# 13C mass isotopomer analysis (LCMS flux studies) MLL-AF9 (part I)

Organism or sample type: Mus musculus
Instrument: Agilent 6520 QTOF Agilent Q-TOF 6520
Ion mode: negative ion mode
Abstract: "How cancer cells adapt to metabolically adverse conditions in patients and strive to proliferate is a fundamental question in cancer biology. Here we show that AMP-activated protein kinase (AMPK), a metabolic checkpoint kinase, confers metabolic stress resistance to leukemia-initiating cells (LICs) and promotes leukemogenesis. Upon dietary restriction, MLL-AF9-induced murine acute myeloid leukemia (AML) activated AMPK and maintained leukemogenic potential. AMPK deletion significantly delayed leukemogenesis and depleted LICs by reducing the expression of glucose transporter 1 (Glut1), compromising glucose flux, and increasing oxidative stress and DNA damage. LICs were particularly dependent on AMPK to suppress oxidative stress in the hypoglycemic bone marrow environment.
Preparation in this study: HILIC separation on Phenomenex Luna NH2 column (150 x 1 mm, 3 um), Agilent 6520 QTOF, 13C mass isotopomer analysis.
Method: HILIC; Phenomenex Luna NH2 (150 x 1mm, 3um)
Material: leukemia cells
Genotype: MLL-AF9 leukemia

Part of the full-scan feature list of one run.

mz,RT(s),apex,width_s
145.095,876,2.1e3,33
216.098,876,1.9e3,12
386.015,876,1.7e3,17
537.204,876,1.5e3,8
238.079,876,1.3e3,13
714.333,876,1.3e3,13
366.040,877,4.5e3,13
628.294,877,3.8e3,8
155.082,877,2.9e3,14
682.301,877,2.2e3,9
181.060,877,1.8e3,14
980.162,877,1.4e3,9
271.159,877,1.4e3,5
99.056,877,1.2e3,15
643.293,878,3.8e3,8
344.180,878,2.5e3,11
127.051,878,2.2e3,13
469.076,878,1.9e3,8
289.069,878,1.9e3,12
526.165,878,1.5e3,8
423.287,879,4.2e3,13
844.288,879,1.3e3,7
358.195,880,3.1e3,11
320.082,880,2.4e3,19
585.252,881,3.2e3,7
381.003,881,1.4e3,4
1114.060,881,1.4e3,9
240.098,882,2.3e3,15
330.165,882,2.0e3,6
347.125,882,1.8e3,10
1085.550,883,3.7e3,8
458.221,883,2.7e3,11
243.102,883,2.4e3,11
342.165,884,2.3e3,9
316.149,884,2.3e3,9
401.182,884,2.0e3,7
275.095,884,1.4e3,9
472.232,884,1.4e3,7
171.137,884,1.3e3,75
356.050,885,5.0e3,15
227.103,885,3.3e3,6
302.134,885,3.3e3,7
376.130,885,2.4e3,6
332.142,885,2.4e3,7
253.074,885,2.3e3,6
327.035,885,2.3e3,17
346.157,885,2.1e3,6
130.087,885,1.4e3,11
660.135,885,1.4e3,8
126.903,885,1.3e3,14
474.219,885,1.3e3,15
390.139,885,1.3e3,8
251.059,886,2.9e3,7
359.156,886,2.4e3,7
141.015,886,2.1e3,112
351.104,886,1.4e3,11
355.050,887,5.3e3,6
360.164,887,1.6e3,10
406.159,887,1.4e3,9
487.277,888,2.9e3,18
373.168,888,2.3e3,7
390.131,888,1.7e3,15
502.238,888,1.5e3,12
288.118,889,2.6e3,7
392.143,889,2.4e3,5
389.134,889,1.4e3,7
403.170,889,1.3e3,10
890.367,889,1.3e3,11
309.103,890,4.9e3,5
319.085,890,4.5e3,9
444.137,890,2.6e3,14
232.922,891,3.1e3,18
344.033,891,1.7e3,5
304.062,891,1.6e3,43
431.181,891,1.5e3,11
489.266,891,1.3e3,10
288.070,892,2.9e3,15
372.139,892,2.7e3,12
143.107,892,1.7e3,31
374.148,892,1.6e3,10
957.976,892,1.6e3,8
358.131,893,3.1e3,5
520.111,893,3.0e3,28
331.103,893,2.3e3,16
305.085,893,1.6e3,11
285.098,893,1.6e3,59
788.332,893,1.5e3,8
1192.157,893,1.4e3,8
136.890,893,1.4e3,82
415.174,893,1.4e3,25
517.258,893,1.3e3,20
289.099,894,3.1e3,7
185.057,894,2.2e3,6
317.101,894,1.8e3,10
347.102,894,1.7e3,13
224.023,894,1.6e3,9
227.092,895,4.0e3,7
399.049,895,3.5e3,9
376.136,895,3.0e3,18
332.116,895,2.8e3,6
279.099,895,2.4e3,10
331.918,895,1.9e3,42
529.284,895,1.6e3,28
290.094,895,1.6e3,7
472.243,895,1.5e3,22
129.095,895,1.3e3,14
522.113,895,1.3e3,28
425.085,895,1.2e3,25
315.042,896,4.1e3,11
279.095,896,2.7e3,12
388.131,896,2.4e3,14
329.923,896,2.0e3,32
157.086,896,1.9e3,5
336.898,896,1.8e3,18
249.034,897,4.7e3,13
215.126,897,2.3e3,8
635.237,897,2.3e3,20
314.905,897,2.0e3,26
271.157,897,1.9e3,22
215.081,897,1.7e3,9
248.067,897,1.5e3,5
239.066,897,1.5e3,4
316.109,897,1.2e3,7
247.091,898,5.6e3,6
232.925,898,3.0e3,12
157.120,898,2.6e3,12
405.156,898,2.5e3,101
316.057,898,1.5e3,9
263.005,898,1.2e3,30
329.036,899,5.4e3,8
345.088,899,3.5e3,11
291.084,899,3.1e3,9
302.098,899,2.0e3,7
145.092,899,1.9e3,5
501.262,899,1.6e3,88
486.244,899,1.4e3,30
146.046,900,3.7e3,9
359.121,900,2.6e3,9
515.280,900,1.7e3,31
304.065,900,1.6e3,9
513.291,900,1.4e3,26
360.134,900,1.4e3,5
282.070,900,1.2e3,9
170.045,901,4.0e3,7
190.061,901,3.3e3,7
473.178,901,2.2e3,8
947.369,901,1.5e3,9
311.909,901,1.2e3,14
331.108,902,2.2e3,9
200.056,902,2.2e3,8
289.090,902,1.9e3,5
148.862,902,1.8e3,14
235.178,902,1.4e3,7
88.040,903,2.5e3,7
114.019,903,2.4e3,6
156.029,903,2.4e3,6
246.071,903,1.9e3,7
205.058,903,1.8e3,10
152.986,903,1.8e3,8
390.134,903,1.3e3,8
126.054,903,1.2e3,8
265.020,904,3.9e3,5
465.158,904,1.5e3,10
115.076,905,2.0e3,37
489.273,905,1.8e3,46
145.052,906,4.0e3,5
85.029,906,2.0e3,5
101.024,906,1.6e3,7
114.048,906,1.3e3,9
303.057,907,2.2e3,4
168.982,907,2.1e3,8
68.051,907,1.7e3,6
142.050,907,1.3e3,5
119.033,908,3.0e3,64
207.068,908,2.7e3,51
323.008,909,1.7e3,6
73.029,910,2.8e3,6
547.163,910,1.5e3,16
309.103,911,2.6e3,9
195.810,912,2.1e3,187
192.968,912,1.7e3,9
174.972,913,3.9e3,9
206.937,913,2.6e3,10
192.963,913,2.2e3,10
290.983,913,1.2e3,8
386.968,914,5.0e3,8
159.010,914,3.5e3,9
190.969,914,1.9e3,7
322.044,915,5.3e3,8
671.097,915,1.5e3,8
199.803,915,1.3e3,122
87.008,916,1.4e3,9
323.056,916,1.2e3,9
197.154,917,1.5e3,13
353.069,918,1.8e3,12
197.152,918,1.5e3,10
542.068,918,1.4e3,10
314.962,919,2.6e3,7
353.073,919,1.9e3,14
227.127,920,3.7e3,7
